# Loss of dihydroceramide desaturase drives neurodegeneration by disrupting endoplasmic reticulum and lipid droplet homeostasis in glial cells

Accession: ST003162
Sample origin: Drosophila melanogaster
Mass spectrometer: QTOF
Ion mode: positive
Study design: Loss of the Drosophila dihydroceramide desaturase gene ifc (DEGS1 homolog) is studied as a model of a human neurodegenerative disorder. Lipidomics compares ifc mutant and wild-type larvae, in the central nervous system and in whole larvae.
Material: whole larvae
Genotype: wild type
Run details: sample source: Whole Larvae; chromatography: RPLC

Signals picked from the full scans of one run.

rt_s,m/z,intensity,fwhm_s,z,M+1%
66,1010.348,3.6e3,3,-,-
66,1247.375,3.5e3,3,-,-
66,1549.242,3.5e3,6,2,99
66,1387.978,3.5e3,3,2,129
66,1120.786,3.4e3,4,-,-
66,1200.504,3.4e3,4,-,-
66,1321.822,3.2e3,3,-,-
66,1164.684,3.2e3,3,2,164
66,1179.281,3.2e3,3,-,-
66,1179.503,3.1e3,3,-,-
66,1120.060,3.1e3,4,-,-
66,1267.318,2.9e3,2,-,-
66,1264.034,2.7e3,2,-,-
66,1512.936,2.7e3,3,-,-
67,1110.582,9.4e3,6,2,90
67,1016.871,7.9e3,12,-,-
67,1323.815,7.5e3,6,-,-
67,1331.351,7.5e3,9,-,-
67,1059.455,6.6e3,7,-,-
67,1009.892,6.4e3,6,-,-
67,1323.692,6.3e3,7,-,-
67,1016.324,5.6e3,14,-,-
67,1107.680,5.5e3,5,-,-
67,1242.508,5.5e3,11,-,-
67,1323.568,5.2e3,5,-,-
67,1114.299,5.1e3,5,-,-
67,1530.162,5.0e3,4,3,208
67,1114.159,4.7e3,6,-,-
67,1059.053,4.6e3,7,2,97
67,1158.555,4.3e3,14,-,-
67,1386.862,4.3e3,5,-,-
67,1007.165,4.1e3,5,-,-
67,1007.255,4.0e3,5,-,-
67,1264.897,4.0e3,4,-,-
67,1388.720,3.9e3,8,-,-
67,1165.306,3.9e3,10,-,-
67,1332.036,3.7e3,5,-,-
67,1242.731,3.4e3,7,-,-
67,1384.220,3.4e3,5,-,-
67,1007.345,3.3e3,3,-,-
67,1321.693,3.1e3,4,-,-
67,1018.790,3.0e3,5,-,-
67,925.816,3.0e3,4,-,-
67,1236.423,3.0e3,3,-,-
67,1113.081,3.0e3,3,-,-
67,925.732,2.7e3,4,-,-
67,1016.507,9.3e3,14,-,-
67,1327.923,8.2e3,8,1,57
67,1383.553,8.2e3,6,-,-
67,1328.673,8.1e3,6,2,89
67,1530.324,8.0e3,6,3,151
67,1186.049,6.5e3,7,-,-
67,1264.463,5.9e3,8,-,-
67,1331.202,5.6e3,8,1,71
67,1185.480,5.6e3,6,1,61
67,1185.336,5.5e3,7,1,72
67,1118.559,5.5e3,14,-,-
67,1264.323,5.1e3,5,-,-
67,1110.482,5.0e3,6,-,-
67,1016.962,5.0e3,12,-,-
67,1329.347,4.9e3,7,-,-
67,1183.471,4.9e3,7,-,-
67,1158.681,4.3e3,9,-,-
67,1353.271,4.2e3,5,-,-
67,1174.838,4.1e3,5,-,-
67,1387.045,3.9e3,7,-,-
67,1299.849,3.9e3,5,-,-
67,1300.014,3.9e3,3,-,-
67,932.050,3.6e3,13,-,-
67,1118.662,3.5e3,12,-,-
67,1200.126,3.4e3,4,-,-
67,1018.692,3.4e3,3,-,-
67,1175.397,3.2e3,3,-,-
67,1018.142,3.1e3,10,-,-
67,925.902,3.1e3,3,-,-
67,1117.754,3.0e3,11,1,85
67,1245.195,3.0e3,7,-,-
67,1119.860,2.9e3,9,-,-
67,1534.161,2.8e3,3,-,-
67,1261.184,2.7e3,7,-,-
68,1184.239,1.1e4,6,-,-
68,1183.191,1.0e4,7,-,-
68,1185.763,6.7e3,7,-,-
68,1114.444,6.3e3,5,-,-
68,1185.906,5.5e3,6,-,-
68,1184.744,5.3e3,7,-,-
68,1331.681,5.1e3,6,-,-
68,1175.062,4.9e3,8,-,-
68,1052.769,4.7e3,7,-,-
68,1383.886,4.6e3,6,-,-
68,1353.412,4.5e3,6,-,-
68,1353.130,4.4e3,6,-,-
68,1052.659,4.1e3,7,3,114
68,1052.546,3.9e3,4,3,148
68,1017.052,3.9e3,13,-,-
68,1388.365,3.8e3,2,-,-
68,1353.557,3.6e3,5,-,-
68,1182.330,3.6e3,5,-,-
68,1247.194,3.6e3,12,-,-
68,1119.758,3.4e3,8,-,-
